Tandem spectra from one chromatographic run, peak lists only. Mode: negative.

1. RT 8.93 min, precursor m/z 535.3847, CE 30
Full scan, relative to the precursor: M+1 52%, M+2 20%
[
532.906 1.000
]

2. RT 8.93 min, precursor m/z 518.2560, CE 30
[
281.250 0.284
282.252 1.000
]

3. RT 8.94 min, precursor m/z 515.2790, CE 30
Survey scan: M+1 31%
[
279.231 0.120
347.260 1.000
]

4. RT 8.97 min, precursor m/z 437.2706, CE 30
[
269.248 1.000
]

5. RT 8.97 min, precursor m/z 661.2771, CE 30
[
152.996 0.457
171.006 0.408
255.233 1.000
433.245 0.152
]

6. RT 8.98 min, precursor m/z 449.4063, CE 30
[
167.012 0.057
281.249 1.000
]

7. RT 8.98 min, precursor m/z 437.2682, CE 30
[
269.249 1.000
]

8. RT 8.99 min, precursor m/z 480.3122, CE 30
[
152.996 1.000
480.311 0.912
]

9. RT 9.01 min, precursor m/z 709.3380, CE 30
[
192.042 0.100
193.053 0.152
277.219 0.079
279.233 1.000
347.257 0.084
349.273 0.433
517.292 0.171
695.823 0.079
]

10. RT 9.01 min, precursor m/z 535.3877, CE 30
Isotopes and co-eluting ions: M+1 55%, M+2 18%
[
489.377 1.000
]

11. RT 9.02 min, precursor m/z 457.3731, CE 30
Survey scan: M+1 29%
[
313.257 0.095
385.315 1.000
457.374 0.208
]

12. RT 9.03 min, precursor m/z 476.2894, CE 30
[
307.266 0.201
308.268 1.000
]

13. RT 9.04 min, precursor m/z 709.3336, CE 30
[
192.043 0.056
193.050 0.220
279.233 1.000
347.260 0.105
349.273 0.234
517.294 0.158
]

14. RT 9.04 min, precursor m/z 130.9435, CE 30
[
100.933 1.000
]

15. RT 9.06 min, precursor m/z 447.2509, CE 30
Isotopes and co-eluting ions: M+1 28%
[
279.233 1.000
]

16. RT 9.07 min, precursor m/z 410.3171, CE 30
[
410.315 1.000
]

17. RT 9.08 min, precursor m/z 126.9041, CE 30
[
126.905 1.000
]

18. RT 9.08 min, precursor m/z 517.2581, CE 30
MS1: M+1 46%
[
249.424 0.051
281.248 1.000
349.275 0.345
]

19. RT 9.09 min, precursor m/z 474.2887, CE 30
[
474.173 0.046
474.287 1.000
474.408 0.044
474.434 0.028
]

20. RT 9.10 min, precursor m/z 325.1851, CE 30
[
149.095 0.394
183.012 0.871
325.181 1.000
]

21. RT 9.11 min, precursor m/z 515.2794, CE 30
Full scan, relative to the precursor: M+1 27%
[
179.035 0.076
191.057 0.103
279.237 0.097
347.259 1.000
]

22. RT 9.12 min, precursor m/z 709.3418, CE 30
[
193.051 0.154
277.219 0.073
279.233 1.000
281.244 0.068
349.276 0.157
447.256 0.062
517.290 0.087
]

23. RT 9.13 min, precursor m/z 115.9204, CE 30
[
101.441 1.000
]

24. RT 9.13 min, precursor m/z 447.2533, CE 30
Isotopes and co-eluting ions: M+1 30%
[
279.233 1.000
]

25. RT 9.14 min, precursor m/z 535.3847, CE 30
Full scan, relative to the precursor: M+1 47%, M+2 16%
[
489.383 1.000
]

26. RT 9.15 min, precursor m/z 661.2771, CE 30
[
152.995 0.430
171.007 0.345
255.232 1.000
433.238 0.260
661.272 0.133
]

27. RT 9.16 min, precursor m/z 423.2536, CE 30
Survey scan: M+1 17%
[
255.234 1.000
]

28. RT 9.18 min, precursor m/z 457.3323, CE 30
[
117.034 0.281
313.260 0.131
367.303 0.085
385.315 1.000
457.332 0.454
]

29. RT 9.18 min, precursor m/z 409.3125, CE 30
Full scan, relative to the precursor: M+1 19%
[
409.312 1.000
]

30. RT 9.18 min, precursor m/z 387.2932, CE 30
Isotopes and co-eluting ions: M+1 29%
[
117.035 0.214
118.041 0.235
145.029 0.584
162.036 0.173
387.293 1.000
]

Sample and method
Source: Ipomoea batatas
MS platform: Shimadzu LCMS-9030
Sample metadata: method: reversed-phase C18, negative mode, Shimadzu LCMS-9030 qTOF; material: leaves; strain: Blesbok; extract: 80% methanol; sample source: leaves Biological Replication; number: 3
Study: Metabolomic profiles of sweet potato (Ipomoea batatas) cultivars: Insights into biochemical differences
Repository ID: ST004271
